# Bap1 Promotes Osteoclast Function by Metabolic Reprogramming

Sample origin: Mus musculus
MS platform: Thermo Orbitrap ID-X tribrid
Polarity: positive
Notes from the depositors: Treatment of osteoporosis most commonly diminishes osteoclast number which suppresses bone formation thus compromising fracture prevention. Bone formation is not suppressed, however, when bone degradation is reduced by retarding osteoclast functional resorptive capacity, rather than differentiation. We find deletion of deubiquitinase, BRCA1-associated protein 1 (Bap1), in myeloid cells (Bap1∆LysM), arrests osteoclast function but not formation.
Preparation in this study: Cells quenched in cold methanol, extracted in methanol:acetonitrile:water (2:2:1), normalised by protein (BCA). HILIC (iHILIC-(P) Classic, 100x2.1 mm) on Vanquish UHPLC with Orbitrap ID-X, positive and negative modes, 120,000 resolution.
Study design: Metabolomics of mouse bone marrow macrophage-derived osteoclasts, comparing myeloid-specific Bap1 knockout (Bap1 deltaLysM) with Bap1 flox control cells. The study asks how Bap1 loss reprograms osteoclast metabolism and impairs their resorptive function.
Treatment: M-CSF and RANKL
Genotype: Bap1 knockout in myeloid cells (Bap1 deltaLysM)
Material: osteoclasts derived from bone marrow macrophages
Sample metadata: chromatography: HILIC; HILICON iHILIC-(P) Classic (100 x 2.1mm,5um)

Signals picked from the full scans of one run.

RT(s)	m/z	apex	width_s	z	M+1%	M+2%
251	687.216	6.8e4	9	-	-	-
251	248.149	3.9e4	9	-	-	-
251	148.097	2.5e4	13	-	-	-
251	221.092	2.1e4	11	-	-	-
251	392.052	1.9e4	24	-	-	-
251	88.064	1.9e4	26	-	-	-
251	183.035	1.5e4	26	-	-	-
251	214.253	1.5e4	13	-	-	-
251	302.305	1.4e4	15	-	-	-
251	290.248	1.3e4	8	-	-	-
251	310.550	1.3e4	37	-	-	-
251	244.191	6.6e3	20	-	-	-
251	137.065	5.2e3	15	-	-	-
251	165.102	4.4e3	11	-	-	-
253	124.087	1.3e5	11	-	-	-
253	150.058	8.7e4	9	-	-	-
253	196.067	2.8e4	44	-	-	-
253	557.053	1.7e4	19	-	-	-
253	71.037	1.3e4	20	-	-	-
253	271.202	8.7e3	11	-	-	-
253	178.041	8.3e3	29	-	-	-
253	119.060	6.8e3	17	-	-	-
254	395.048	7.3e4	47	-	-	-
254	184.072	7.1e4	11	-	-	-
254	605.063	5.7e4	40	-	-	-
254	688.156	5.4e4	7	-	-	-
254	419.552	4.4e4	24	-	-	-
254	418.554	3.8e4	24	-	-	-
254	427.140	3.0e4	13	-	-	-
254	156.077	2.5e4	24	-	-	-
254	449.224	2.2e4	11	-	-	-
254	311.548	1.9e4	19	-	-	-
254	471.557	1.9e4	29	-	-	-
254	421.549	1.8e4	19	-	-	-
254	300.290	1.5e4	11	-	-	-
254	368.546	1.4e4	15	-	-	-
254	470.558	1.1e4	17	-	-	-
254	101.107	5.1e3	13	-	-	-
254	980.076	5.1e3	11	-	-	-
254	300.202	5.0e3	13	-	-	-
254	526.431	4.7e3	13	-	-	-
256	244.093	9.8e4	13	1	12	-
256	210.043	7.4e4	9	-	-	-
256	244.058	5.2e4	7	-	-	-
256	72.044	3.3e4	7	-	-	-
256	174.124	3.0e4	13	-	-	-
256	397.045	2.2e4	49	-	-	-
256	392.149	1.8e4	7	-	-	-
256	416.557	1.7e4	13	-	-	-
256	320.295	1.6e4	9	-	-	-
256	125.082	5.6e3	9	-	-	-
258	102.128	1.1e5	13	-	-	-
258	337.051	4.6e4	26	-	-	-
258	420.551	2.7e4	44	-	-	-
258	472.555	2.4e4	11	-	-	-
258	102.055	1.8e4	38	-	-	-
258	871.077	1.6e4	9	-	-	-
258	554.556	1.4e4	17	-	-	-
258	288.041	1.1e4	22	-	-	-
258	878.066	8.6e3	13	-	-	-
258	158.081	7.8e3	15	-	-	-
260	175.071	8.3e4	7	-	-	-
260	607.060	6.2e4	19	1	52	56
260	604.065	4.4e4	11	-	-	-
260	341.045	4.3e4	24	-	-	-
260	364.552	4.1e4	26	-	-	-
260	158.045	3.7e4	7	-	-	-
260	130.050	3.5e4	7	-	-	-
260	84.044	3.3e4	9	-	-	-
260	495.063	2.6e4	31	-	-	-
260	401.251	2.6e4	16	-	-	-
260	363.553	2.6e4	13	-	-	-
260	152.054	2.4e4	15	-	-	-
260	228.171	2.0e4	14	-	-	-
260	876.070	1.9e4	13	-	-	-
260	712.568	1.3e4	20	-	-	-
260	474.552	1.2e4	15	-	-	-
260	385.117	1.1e4	11	-	-	-
260	343.042	1.1e4	26	-	-	-
260	100.039	9.5e3	24	-	-	-
260	87.092	9.3e3	20	-	-	-
260	522.275	7.9e3	13	-	-	-
260	78.786	7.3e3	29	-	-	-
262	707.076	1.5e5	56	-	-	-
262	552.060	1.4e5	22	-	-	-
262	393.050	1.4e5	38	-	-	-
262	391.053	1.3e5	40	-	-	-
262	181.038	1.2e5	53	-	-	-
262	553.059	1.2e5	33	-	-	-
262	289.041	1.1e5	33	-	-	-
262	499.057	1.0e5	42	-	-	-
262	554.057	1.0e5	37	-	-	-
262	551.062	9.4e4	24	-	-	-
262	344.041	8.7e4	37	-	-	-
262	339.048	8.7e4	26	-	-	-
262	721.055	8.5e4	58	-	-	-
262	232.044	8.4e4	33	-	-	-
262	501.054	8.2e4	51	-	-	-
262	129.102	7.2e4	18	-	-	-
262	497.060	7.1e4	40	-	-	-
262	555.056	7.0e4	19	-	-	-
262	550.063	6.2e4	38	-	-	-
262	230.047	6.1e4	42	-	-	-
262	389.056	5.7e4	35	-	-	-
262	442.060	5.4e4	40	-	-	-
262	127.050	5.2e4	7	-	-	-
262	365.550	4.9e4	24	-	-	-
262	450.048	4.9e4	35	-	-	-
262	606.062	4.5e4	31	-	-	-
262	556.054	4.2e4	33	-	-	-
262	366.549	3.7e4	19	-	-	-
262	141.114	3.6e4	16	-	-	-
262	234.041	3.5e4	44	-	-	-
262	194.070	3.5e4	33	-	-	-
262	503.051	3.1e4	56	-	-	-
262	79.229	3.0e4	17	-	-	-
262	412.129	3.0e4	11	-	-	-
262	367.547	2.7e4	19	-	-	-
262	79.007	2.4e4	17	-	-	-
262	79.230	2.2e4	49	-	-	-
262	79.451	2.2e4	15	-	-	-
262	291.038	1.8e4	20	-	-	-
262	286.044	1.8e4	15	-	-	-
262	202.217	1.7e4	13	-	-	-
262	875.071	1.7e4	13	-	-	-
262	312.547	1.7e4	26	-	-	-
262	79.008	1.6e4	51	-	-	-
262	79.452	1.5e4	53	-	-	-
262	282.191	1.3e4	11	-	-	-
262	346.038	1.1e4	13	-	-	-
262	249.070	1.1e4	24	-	-	-
262	79.673	1.0e4	31	-	-	-
262	180.038	5.7e3	17	-	-	-
264	247.129	9.2e4	9	-	-	-
264	687.215	6.8e4	7	-	-	-
264	281.113	5.1e4	7	-	-	-
264	417.555	4.1e4	15	-	-	-
264	660.064	3.0e4	56	-	-	-
264	872.075	3.0e4	15	-	-	-
264	603.066	2.6e4	35	-	-	-
264	662.061	2.3e4	53	-	-	-
264	410.111	2.3e4	14	-	-	-
264	549.064	2.2e4	15	-	-	-
264	200.237	2.0e4	9	-	-	-
264	394.049	1.4e4	11	-	-	-
264	348.177	1.3e4	16	-	-	-
264	664.058	1.3e4	35	-	-	-
264	229.118	1.0e4	9	-	-	-
264	272.150	7.0e3	18	-	-	-
265	133.032	1.0e5	15	-	-	-
265	384.097	9.5e4	9	-	-	-
265	272.197	7.2e4	7	-	-	-
265	213.098	6.8e4	7	-	-	-
265	304.150	5.4e4	9	-	-	-
265	435.209	5.4e4	7	-	-	-
265	104.053	4.4e4	14	-	-	-
265	224.059	3.7e4	7	-	-	-
265	126.022	2.6e4	5	-	-	-
265	224.113	2.6e4	11	-	-	-
265	318.166	1.7e4	16	-	-	-
265	147.076	1.3e4	13	-	-	-
265	179.048	1.3e4	7	-	-	-
265	211.133	8.7e3	16	-	-	-
265	87.055	7.8e3	20	-	-	-
267	347.102	1.6e5	7	-	-	-
267	373.118	8.9e4	7	1	13	-
267	202.082	8.3e4	7	1	23	-
267	373.244	5.1e4	7	-	-	-
267	244.129	4.9e4	9	-	-	-
267	243.043	3.4e4	11	-	-	-
267	182.048	3.3e4	7	-	-	-
267	173.092	3.2e4	11	-	-	-
267	334.161	3.2e4	7	-	-	-
267	161.038	3.1e4	7	-	-	-
267	531.408	3.1e4	9	-	-	-
267	258.181	3.0e4	9	-	-	-
267	228.196	2.9e4	20	-	-	-
267	415.212	1.9e4	27	-	-	-
267	264.652	1.7e4	12	-	-	-
267	126.066	1.7e4	32	-	-	-
267	601.334	1.6e4	7	-	-	-
267	262.128	1.5e4	14	-	-	-
267	137.096	1.5e4	12	-	-	-
267	230.114	1.3e4	11	-	-	-
267	680.480	1.2e4	31	-	-	-
267	386.254	1.2e4	16	-	-	-
267	215.139	1.2e4	18	-	-	-
267	430.157	1.2e4	9	-	-	-
267	120.056	1.1e4	31	-	-	-
267	129.066	1.1e4	22	-	-	-
267	284.135	1.1e4	14	-	-	-
267	99.044	9.7e3	23	-	-	-
267	179.107	8.1e3	22	-	-	-
267	783.573	7.6e3	16	-	-	-
267	114.068	7.5e3	11	-	-	-
267	126.077	6.3e3	16	-	-	-
267	200.128	6.0e3	18	-	-	-
269	204.134	1.6e5	12	1	8	-
269	144.081	1.4e5	9	1	9	-
269	378.133	1.2e5	7	-	-	-
269	74.097	1.1e5	11	-	-	-
269	363.133	9.8e4	7	-	-	-
269	203.103	9.1e4	12	-	-	-
269	159.092	6.5e4	9	-	-	-
269	170.060	6.1e4	9	-	-	-
269	197.176	5.8e4	9	-	-	-
269	132.081	5.8e4	9	-	-	-
269	407.229	4.6e4	7	-	-	-
269	109.076	4.2e4	11	-	-	-
269	194.084	4.0e4	9	-	-	-
269	511.149	3.5e4	9	-	-	-
269	276.144	3.2e4	7	-	-	-
269	190.107	2.8e4	12	-	-	-
269	579.296	2.8e4	9	-	-	-
269	352.233	2.3e4	12	-	-	-
269	243.109	2.3e4	7	-	-	-
269	213.123	2.3e4	11	-	-	-
269	104.107	2.2e4	9	-	-	-
269	352.117	2.0e4	11	-	-	-
269	226.180	1.8e4	30	-	-	-
269	160.076	1.4e4	7	-	-	-
269	432.238	1.4e4	28	-	-	-
269	143.073	1.4e4	9	-	-	-
269	142.065	1.4e4	11	-	-	-
269	130.065	1.4e4	7	-	-	-
269	410.177	1.2e4	9	-	-	-
269	168.077	1.2e4	29	-	-	-
269	167.081	1.2e4	56	-	-	-
269	389.203	1.0e4	7	-	-	-
269	183.102	9.7e3	12	-	-	-
269	645.411	8.8e3	14	-	-	-
269	269.175	7.2e3	13	-	-	-
269	136.112	6.4e3	31	-	-	-
271	104.071	1.4e5	5	-	-	-
271	127.073	4.0e4	28	-	-	-
271	457.112	3.6e4	9	-	-	-
271	406.232	2.9e4	11	-	-	-
271	133.062	2.6e4	14	-	-	-
271	573.145	2.6e4	7	-	-	-
271	222.097	2.2e4	11	-	-	-
271	310.176	2.2e4	11	-	-	-
271	237.087	1.9e4	16	-	-	-
271	364.233	1.3e4	25	-	-	-
271	288.192	1.3e4	14	-	-	-
271	139.087	1.3e4	43	-	-	-
271	366.248	1.2e4	11	-	-	-
271	74.060	1.2e4	22	-	-	-
271	166.072	1.2e4	7	-	-	-
271	225.135	1.1e4	36	-	-	-
271	154.061	1.0e4	9	-	-	-
271	318.191	1.0e4	21	-	-	-
271	400.128	1.0e4	14	-	-	-
271	320.207	1.0e4	14	-	-	-
271	208.127	9.5e3	46	-	-	-
271	108.056	8.6e3	43	-	-	-
271	213.113	6.5e3	18	-	-	-
273	229.155	1.4e5	13	1	10	-
273	329.041	6.2e4	11	-	-	-
273	148.097	6.0e4	13	-	-	-
273	194.102	4.7e4	7	-	-	-
273	332.091	3.6e4	9	-	-	-
273	125.107	2.3e4	38	-	-	-
273	244.166	2.3e4	11	-	-	-
273	142.086	2.0e4	13	-	-	-
273	86.060	1.7e4	30	-	-	-
273	311.031	1.7e4	9	-	-	-
273	334.107	1.5e4	12	-	-	-
273	371.102	1.3e4	7	-	-	-
273	609.306	1.2e4	9	-	-	-
273	141.091	1.2e4	16	-	-	-
273	186.112	1.2e4	13	-	-	-
273	134.081	1.1e4	14	-	-	-
273	244.079	1.1e4	12	-	-	-
273	154.123	1.1e4	54	-	-	-
273	255.207	9.2e3	9	-	-	-
273	224.128	8.8e3	13	-	-	-
273	362.217	8.6e3	9	-	-	-
273	169.086	7.4e3	33	-	-	-
274	186.124	6.2e4	11	-	-	-
274	159.113	5.0e4	11	-	-	-
274	98.984	3.4e4	5	-	-	-
274	130.086	3.1e4	14	-	-	-
274	90.091	3.0e4	33	-	-	-
274	328.031	2.0e4	7	-	-	-
274	376.117	1.7e4	14	-	-	-
274	439.219	1.6e4	18	-	-	-
274	139.095	1.4e4	42	-	-	-
274	344.134	1.4e4	7	-	-	-
274	241.204	1.4e4	18	-	-	-
274	290.160	1.4e4	13	-	-	-
274	189.087	1.4e4	11	-	-	-
274	121.101	1.2e4	30	-	-	-
274	202.109	1.2e4	21	-	-	-
274	148.087	1.1e4	34	-	-	-
274	286.105	9.8e3	13	-	-	-
274	129.077	9.7e3	13	-	-	-
274	139.123	9.0e3	14	-	-	-
274	105.070	8.6e3	21	-	-	-
274	214.099	8.5e3	23	-	-	-
274	158.118	6.9e3	11	-	-	-
276	198.089	1.1e5	9	-	-	-
276	160.097	7.2e4	11	-	-	-
276	176.093	6.1e4	21	-	-	-
276	424.138	4.0e4	7	-	-	-
276	166.134	4.0e4	14	-	-	-
276	234.077	2.1e4	23	-	-	-
276	84.081	2.1e4	23	-	-	-
276	404.149	2.0e4	11	-	-	-
276	100.112	1.7e4	9	-	-	-
276	387.235	1.2e4	12	-	-	-
276	127.087	1.1e4	36	-	-	-
276	257.150	1.1e4	18	-	-	-
276	153.091	1.1e4	44	-	-	-
276	135.066	9.2e3	23	-	-	-
276	140.082	7.1e3	18	-	-	-
278	132.066	7.5e4	7	-	-	-
278	194.084	6.6e4	16	-	-	-
278	269.040	5.1e4	7	-	-	-
278	170.118	4.4e4	80	-	-	-
278	364.137	4.2e4	9	-	-	-
278	126.055	4.1e4	18	-	-	-
278	408.095	2.9e4	9	-	-	-
278	114.055	2.6e4	7	-	-	-
278	173.021	2.6e4	7	-	-	-
278	199.082	2.5e4	7	-	-	-
278	424.254	2.2e4	7	-	-	-
278	278.123	1.9e4	7	-	-	-
278	119.084	1.9e4	14	-	-	-
278	220.118	1.5e4	14	-	-	-
278	420.259	1.5e4	14	-	-	-
278	114.091	1.3e4	32	-	-	-
278	248.032	1.3e4	14	-	-	-
278	380.228	1.3e4	14	-	-	-
278	361.172	1.2e4	21	-	-	-
278	145.097	1.1e4	18	-	-	-
278	192.088	1.1e4	13	-	-	-
278	179.093	1.1e4	34	-	-	-
278	155.107	9.2e3	27	-	-	-
278	157.086	9.1e3	9	-	-	-
278	213.095	8.6e3	18	-	-	-
278	206.154	8.6e3	38	-	-	-
278	376.233	7.3e3	9	-	-	-
278	378.212	7.0e3	11	-	-	-
278	197.117	6.8e3	16	-	-	-
278	199.181	6.7e3	11	-	-	-
280	138.055	6.8e4	11	-	-	-
280	221.113	5.1e4	12	-	-	-
280	186.076	4.3e4	11	-	-	-
280	238.165	3.2e4	12	-	-	-
280	96.044	2.8e4	26	-	-	-
280	243.095	1.8e4	7	-	-	-
280	270.119	1.5e4	14	-	-	-
280	111.080	1.4e4	29	-	-	-
280	157.170	1.3e4	32	-	-	-
281	117.068	4.8e4	14	-	-	-
281	323.064	3.6e4	9	-	-	-
281	350.102	3.6e4	19	-	-	-
281	221.017	2.6e4	11	-	-	-
281	240.109	1.6e4	12	-	-	-
281	436.254	1.2e4	14	-	-	-
281	129.077	1.0e4	9	-	-	-
281	188.128	9.1e3	21	-	-	-
281	100.051	5.3e3	14	-	-	-
283	219.019	4.8e4	14	-	-	-
283	327.158	4.3e4	12	-	-	-
283	381.084	4.2e4	11	-	-	-
283	116.075	2.8e4	11	-	-	-
283	131.082	2.5e4	21	-	-	-
283	422.239	2.1e4	14	-	-	-
283	438.127	2.0e4	9	-	-	-
283	187.108	1.3e4	21	-	-	-
283	501.390	1.0e4	9	-	-	-
285	290.135	1.7e4	12	-	-	-
285	386.157	1.2e4	11	-	-	-
285	112.076	1.0e4	29	-	-	-
285	85.076	9.4e3	18	-	-	-
285	96.056	6.9e3	32	-	-	-
287	200.139	7.8e4	12	-	-	-
287	422.159	1.9e4	18	-	-	-
287	116.078	1.8e4	7	-	-	-
287	145.986	1.6e4	21	-	-	-
287	68.049	1.0e4	11	-	-	-
287	109.101	8.3e3	30	-	-	-
289	173.478	7.0e4	40	-	-	-
289	173.128	3.5e4	14	-	-	-
289	429.763	1.9e4	12	-	-	-
289	498.281	1.5e4	12	-	-	-
290	203.139	1.1e5	22	1	15	-
290	178.071	8.0e4	10	-	-	-
290	231.145	4.4e4	10	-	-	-
290	427.192	3.4e4	14	-	-	-
290	70.066	2.6e4	10	-	-	-
290	306.081	2.6e4	7	-	-	-
290	348.170	1.9e4	7	-	-	-
290	158.154	1.6e4	12	-	-	-
290	344.091	1.5e4	9	-	-	-
292	483.139	9.7e4	10	-	-	-
292	100.076	8.1e4	12	-	-	-
292	153.041	6.1e4	8	-	-	-
292	487.177	3.5e4	14	-	-	-
